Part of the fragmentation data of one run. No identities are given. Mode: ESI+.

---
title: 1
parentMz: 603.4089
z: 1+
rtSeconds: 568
Mz: [603.4058,561.3597]
height: [100,1]

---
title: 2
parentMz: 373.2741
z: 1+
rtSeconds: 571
Mz: [355.2623,337.2518,319.2414,297.2199,295.2052,284.2661,261.1837,255.1738,229.1585,227.1794,225.1634,145.1011,135.1165,119.0853]
height: [100,71,29,8,9,5,7,25,8,5,5,6,7,7]

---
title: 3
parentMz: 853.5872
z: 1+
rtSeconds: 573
Mz: [853.7868,853.7206,853.5825]
height: [4,4,100]

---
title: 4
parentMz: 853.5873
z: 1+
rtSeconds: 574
Mz: [853.7881,853.7205,853.5830]
height: [4,5,100]

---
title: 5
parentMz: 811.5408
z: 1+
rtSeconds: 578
Mz: [811.7235,811.6661,811.5357]
height: [3,3,100]

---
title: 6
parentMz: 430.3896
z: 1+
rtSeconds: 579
Mz: [430.3870,311.2939]
height: [17,100]

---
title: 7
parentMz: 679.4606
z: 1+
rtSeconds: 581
Mz: [677.4048]
height: [100]

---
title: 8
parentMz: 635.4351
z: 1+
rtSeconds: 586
Mz: [635.4321,634.4205]
height: [100,2]

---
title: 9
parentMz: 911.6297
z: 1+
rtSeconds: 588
Mz: [911.8499,911.7771,911.6248]
height: [4,4,100]

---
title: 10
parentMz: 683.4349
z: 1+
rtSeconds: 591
Mz: [683.5781,683.5306,683.4316]
height: [3,3,100]

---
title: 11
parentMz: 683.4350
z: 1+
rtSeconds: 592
Mz: [683.5780,683.4316]
height: [3,100]

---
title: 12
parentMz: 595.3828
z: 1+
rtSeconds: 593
Mz: [595.3795]
height: [100]

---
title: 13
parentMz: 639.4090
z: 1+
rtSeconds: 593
Mz: [639.4055]
height: [100]

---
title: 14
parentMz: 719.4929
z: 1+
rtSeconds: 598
Mz: [719.4892]
height: [100]

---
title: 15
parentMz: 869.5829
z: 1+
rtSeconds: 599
Mz: [869.7870,869.7211,869.5778]
height: [3,3,100]

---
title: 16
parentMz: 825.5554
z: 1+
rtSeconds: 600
Mz: [825.7458,825.6875,825.5524]
height: [3,3,100]

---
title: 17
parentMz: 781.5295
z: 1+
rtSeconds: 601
Mz: [781.7047,781.5258]
height: [3,100]

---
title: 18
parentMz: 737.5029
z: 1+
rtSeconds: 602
Mz: [737.6632,737.6148,737.4998]
height: [3,3,100]

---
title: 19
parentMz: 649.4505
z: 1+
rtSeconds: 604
Mz: [649.4478]
height: [100]

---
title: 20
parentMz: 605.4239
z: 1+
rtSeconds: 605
Mz: [605.4214]
height: [100]

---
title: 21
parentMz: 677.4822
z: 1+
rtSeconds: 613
Mz: [677.4784]
height: [100]

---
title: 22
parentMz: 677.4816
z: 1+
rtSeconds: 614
Mz: [677.4788]
height: [100]

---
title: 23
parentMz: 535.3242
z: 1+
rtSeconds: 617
Mz: [535.3226,534.3937,534.2816]
height: [100,4,11]

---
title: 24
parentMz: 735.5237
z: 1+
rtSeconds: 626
Mz: [735.6826,735.6318,735.5200]
height: [3,4,100]

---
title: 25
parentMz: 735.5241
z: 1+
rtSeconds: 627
Mz: [735.6844,735.6323,735.5212]
height: [3,3,100]

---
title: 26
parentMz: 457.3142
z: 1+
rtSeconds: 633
Mz: [457.3085,426.2626,339.2690]
height: [100,1,1]

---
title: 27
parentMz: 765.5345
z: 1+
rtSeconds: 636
Mz: [765.7025,765.6474,765.5297]
height: [3,3,100]

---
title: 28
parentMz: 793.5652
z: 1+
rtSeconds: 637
Mz: [793.7445,793.6887,793.5612]
height: [3,3,100]

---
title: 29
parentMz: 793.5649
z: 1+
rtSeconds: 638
Mz: [793.7448,793.6865,793.5615]
height: [3,4,100]

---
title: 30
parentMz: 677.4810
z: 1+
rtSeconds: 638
Mz: [677.5763,677.4775]
height: [3,100]

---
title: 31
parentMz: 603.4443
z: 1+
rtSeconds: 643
Mz: [603.4413]
height: [100]

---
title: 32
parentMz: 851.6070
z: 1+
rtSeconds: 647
Mz: [851.8061,851.7426,851.6024]
height: [3,3,100]

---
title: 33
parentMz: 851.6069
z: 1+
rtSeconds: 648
Mz: [851.8072,851.7419,851.6032]
height: [4,4,100]

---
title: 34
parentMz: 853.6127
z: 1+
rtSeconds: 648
Mz: [853.6088,851.8063,851.6028]
height: [49,3,100]

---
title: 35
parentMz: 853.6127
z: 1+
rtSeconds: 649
Mz: [853.6098,851.8079,851.7422,851.6039]
height: [53,4,4,100]

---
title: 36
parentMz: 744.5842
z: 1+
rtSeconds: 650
Mz: [512.2753,480.1749,468.6567,449.7082,308.8531,239.2591,232.1399,196.0191,174.1469,161.1748,117.0539,105.9796,88.0269,54.0070]
height: [15,15,13,14,15,14,14,15,21,15,100,15,15,13]

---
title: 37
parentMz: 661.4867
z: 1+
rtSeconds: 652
Mz: [661.4840]
height: [100]

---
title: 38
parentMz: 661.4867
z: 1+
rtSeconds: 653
Mz: [661.4845]
height: [100]

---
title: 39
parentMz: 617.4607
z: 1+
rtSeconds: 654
Mz: [617.4583]
height: [100]

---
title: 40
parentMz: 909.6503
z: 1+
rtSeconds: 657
Mz: [909.8701,909.7964,909.6451]
height: [4,4,100]

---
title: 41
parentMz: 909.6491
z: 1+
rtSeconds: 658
Mz: [909.8707,909.7974,909.6454]
height: [4,4,100]

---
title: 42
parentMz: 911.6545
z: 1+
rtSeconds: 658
Mz: [911.6516,909.8712,909.7983,909.6457]
height: [54,3,5,100]

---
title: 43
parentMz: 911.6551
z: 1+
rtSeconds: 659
Mz: [911.6519,909.8712,909.7996,909.6459]
height: [51,3,3,100]

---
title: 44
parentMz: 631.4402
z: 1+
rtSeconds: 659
Mz: [631.4367]
height: [100]

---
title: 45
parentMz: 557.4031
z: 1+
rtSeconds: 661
Mz: [557.4009]
height: [100]

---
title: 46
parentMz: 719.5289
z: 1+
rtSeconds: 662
Mz: [719.5262]
height: [100]

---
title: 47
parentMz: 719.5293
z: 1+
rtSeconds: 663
Mz: [719.5262]
height: [100]

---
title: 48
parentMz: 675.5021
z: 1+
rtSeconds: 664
Mz: [675.4990]
height: [100]

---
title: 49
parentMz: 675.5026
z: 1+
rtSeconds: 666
Mz: [675.4990]
height: [100]

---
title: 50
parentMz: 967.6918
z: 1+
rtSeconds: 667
Mz: [967.9332,967.8553,967.6873]
height: [4,4,100]

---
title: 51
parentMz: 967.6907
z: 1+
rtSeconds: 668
Mz: [967.9327,967.8542,967.6867]
height: [4,4,100]

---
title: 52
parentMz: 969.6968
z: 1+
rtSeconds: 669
Mz: [969.6926,967.9326,967.8539,967.6869]
height: [52,4,4,100]

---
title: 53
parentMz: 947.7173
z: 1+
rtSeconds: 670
Mz: [886.6183,828.7721,734.1909,592.4270,565.2720,558.2144,319.8468,254.9755,162.8346,148.8571,141.8285,118.9304,106.0249,63.9645]
height: [90,81,97,82,97,90,100,86,90,80,82,83,75,79]

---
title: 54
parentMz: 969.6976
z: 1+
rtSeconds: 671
Mz: [969.6924,967.9324,967.8588,967.6866]
height: [53,3,3,100]

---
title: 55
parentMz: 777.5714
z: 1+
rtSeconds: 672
Mz: [777.5677]
height: [100]

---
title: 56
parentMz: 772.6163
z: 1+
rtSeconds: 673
Mz: [741.2723,604.2343,499.6616,295.0424,285.7528,220.7598,201.1132,194.9857,171.8414,100.9219,100.0859,87.8906,81.9806,79.0662]
height: [94,87,90,85,98,97,100,85,90,94,94,86,87,85]

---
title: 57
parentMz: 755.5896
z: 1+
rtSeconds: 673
Mz: [680.2149,564.4815,540.8549,512.0569,328.4048,325.8841,322.2074,304.2690,241.1315,232.8557,63.0726,61.0037]
height: [83,83,96,95,91,94,85,100,92,87,83,88]

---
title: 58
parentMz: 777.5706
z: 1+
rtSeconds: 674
Mz: [777.5673]
height: [100]

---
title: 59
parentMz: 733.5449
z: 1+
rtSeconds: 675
Mz: [733.5410]
height: [100]

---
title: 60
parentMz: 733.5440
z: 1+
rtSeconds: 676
Mz: [733.7034,733.6562,733.5410]
height: [3,3,100]

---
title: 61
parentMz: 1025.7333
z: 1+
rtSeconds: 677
Mz: [1025.9092,1025.7275]
height: [4,100]

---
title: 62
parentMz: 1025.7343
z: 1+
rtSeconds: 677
Mz: [1025.9969,1025.9128,1025.7292]
height: [4,4,100]

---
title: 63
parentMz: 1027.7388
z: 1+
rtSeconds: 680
Mz: [1027.7335,1025.9958,1025.9156,1025.7279]
height: [46,4,3,100]

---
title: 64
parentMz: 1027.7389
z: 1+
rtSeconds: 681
Mz: [1027.7336,1025.9960,1025.9114,1025.7283]
height: [50,4,4,100]

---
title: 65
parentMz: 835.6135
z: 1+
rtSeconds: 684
Mz: [799.7452,761.2565,759.4384,653.7404,603.6501,544.4495,538.5671,532.1736,383.7431,343.1981,324.0900,314.9428,167.1989,150.0963]
height: [96,90,90,85,79,86,100,79,81,81,93,81,92,80]

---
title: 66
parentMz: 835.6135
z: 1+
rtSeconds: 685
Mz: [617.5711,525.0656,434.0566,417.5032,385.6521,354.4095,216.1693,197.8247,179.1495,176.1607,159.2015,103.8745,82.9716,79.8727]
height: [94,100,100,98,85,87,85,98,96,95,94,86,98,79]

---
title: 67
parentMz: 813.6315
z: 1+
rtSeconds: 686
Mz: [740.4197,724.0117,473.3412,422.1194,405.2551,368.2820,360.0036,329.2390,288.8116,265.9558,243.0867,204.8945,193.7694,177.9107]
height: [62,52,100,47,68,53,46,47,47,48,47,46,48,50]

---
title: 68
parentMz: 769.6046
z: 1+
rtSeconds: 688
Mz: [710.3124,599.0133,441.3206,429.3165,398.1978,385.2952,260.9560,169.7918,114.1492,114.1423,86.9737,76.9675,61.0180,59.0346]
height: [26,27,31,100,28,48,26,29,26,28,26,29,25,26]

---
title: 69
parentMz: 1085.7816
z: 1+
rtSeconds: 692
Mz: [1085.7751,1084.0569,1083.9657,1083.7692]
height: [55,4,5,100]

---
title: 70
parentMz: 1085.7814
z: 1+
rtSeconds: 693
Mz: [1085.7759,1084.0582,1083.9698,1083.7700]
height: [50,4,5,100]

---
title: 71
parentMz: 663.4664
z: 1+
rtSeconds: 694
Mz: [663.4631]
height: [100]

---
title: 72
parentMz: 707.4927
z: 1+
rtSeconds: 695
Mz: [707.6429,707.4886]
height: [3,100]

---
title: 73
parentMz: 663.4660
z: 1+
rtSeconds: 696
Mz: [663.6027,663.5593,663.4633]
height: [3,3,100]

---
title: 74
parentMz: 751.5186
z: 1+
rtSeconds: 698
Mz: [751.5148,675.3078,664.4267,633.7224,619.4128,576.7667,457.1821,436.9553,432.9195,324.2687]
height: [100,1,1,1,1,1,1,1,1,1]

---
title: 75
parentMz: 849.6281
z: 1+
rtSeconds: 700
Mz: [849.6232,791.5259,732.0372,648.5239,613.2021,531.3638,523.1608,357.1702,262.7393,227.1007,211.1717,146.8565,132.1630,108.0362]
height: [100,1,1,1,1,2,1,1,1,1,1,1,1,1]

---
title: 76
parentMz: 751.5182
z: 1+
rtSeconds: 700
Mz: [751.5146,691.7506,660.9349,648.6119,641.7091,360.6647,313.1202,227.8093,147.8575,91.9679,64.8862]
height: [100,1,1,1,1,1,1,1,1,1,1]

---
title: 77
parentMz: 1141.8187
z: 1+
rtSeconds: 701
Mz: [1141.8108,1061.1260,977.8382,883.1503,809.2466,655.7252,634.1757,293.7168,152.0206,135.1735,104.0023,101.9987,97.9874,95.1173]
height: [100,1,1,1,1,1,1,1,2,1,1,1,1,1]

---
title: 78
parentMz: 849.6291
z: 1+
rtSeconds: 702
Mz: [849.6238,846.0566,754.4675,655.1240,598.6168,433.2768,428.8902,395.2110,295.0383,234.2223,220.0501,122.9091,105.1397,93.8724]
height: [100,1,1,1,1,1,1,2,1,1,1,1,1,1]

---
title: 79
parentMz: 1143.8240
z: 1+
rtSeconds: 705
Mz: [1143.8171,1142.1252,1142.0250,1141.8113]
height: [50,5,5,100]

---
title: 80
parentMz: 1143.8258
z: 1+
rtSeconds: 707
Mz: [1143.8186,1142.1295,1142.0234,1141.8124]
height: [50,5,6,100]

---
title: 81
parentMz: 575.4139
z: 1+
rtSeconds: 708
Mz: [575.4111]
height: [100]

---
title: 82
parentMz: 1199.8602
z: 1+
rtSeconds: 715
Mz: [1199.8544,589.0075,529.0058,443.0055,437.8365,290.2441,264.7500,254.3021,137.0533,96.8740]
height: [100,2,2,2,2,3,2,2,2,2]

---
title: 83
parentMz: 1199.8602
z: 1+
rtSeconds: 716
Mz: [1199.8540,835.0922,664.0489,537.9836,431.9578,336.6685]
height: [100,2,1,1,1,1]

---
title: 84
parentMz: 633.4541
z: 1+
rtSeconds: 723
Mz: [633.4522]
height: [100]

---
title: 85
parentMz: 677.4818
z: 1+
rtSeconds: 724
Mz: [677.6214,677.5763,677.4782]
height: [3,3,100]

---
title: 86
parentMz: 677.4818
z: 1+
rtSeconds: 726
Mz: [677.4781]
height: [100]

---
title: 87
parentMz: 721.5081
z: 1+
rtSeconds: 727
Mz: [721.6627,721.5038]
height: [3,100]

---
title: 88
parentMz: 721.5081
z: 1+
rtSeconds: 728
Mz: [721.5042]
height: [100]

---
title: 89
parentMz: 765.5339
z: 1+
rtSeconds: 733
Mz: [765.7033,765.5298]
height: [3,100]

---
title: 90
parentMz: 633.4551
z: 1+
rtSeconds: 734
Mz: [633.4521]
height: [100]

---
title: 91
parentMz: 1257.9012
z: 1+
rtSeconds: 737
Mz: [1257.8943,957.8047,957.6349,871.4433,799.4651,724.7350,608.0154,573.7311,545.3914,429.6753,349.1570,347.2816,130.0137,50.0150]
height: [100,2,2,2,2,2,2,2,2,2,2,2,2,2]

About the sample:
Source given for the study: environmental samples
Instrument: LTQ Orbitrap Elite
Study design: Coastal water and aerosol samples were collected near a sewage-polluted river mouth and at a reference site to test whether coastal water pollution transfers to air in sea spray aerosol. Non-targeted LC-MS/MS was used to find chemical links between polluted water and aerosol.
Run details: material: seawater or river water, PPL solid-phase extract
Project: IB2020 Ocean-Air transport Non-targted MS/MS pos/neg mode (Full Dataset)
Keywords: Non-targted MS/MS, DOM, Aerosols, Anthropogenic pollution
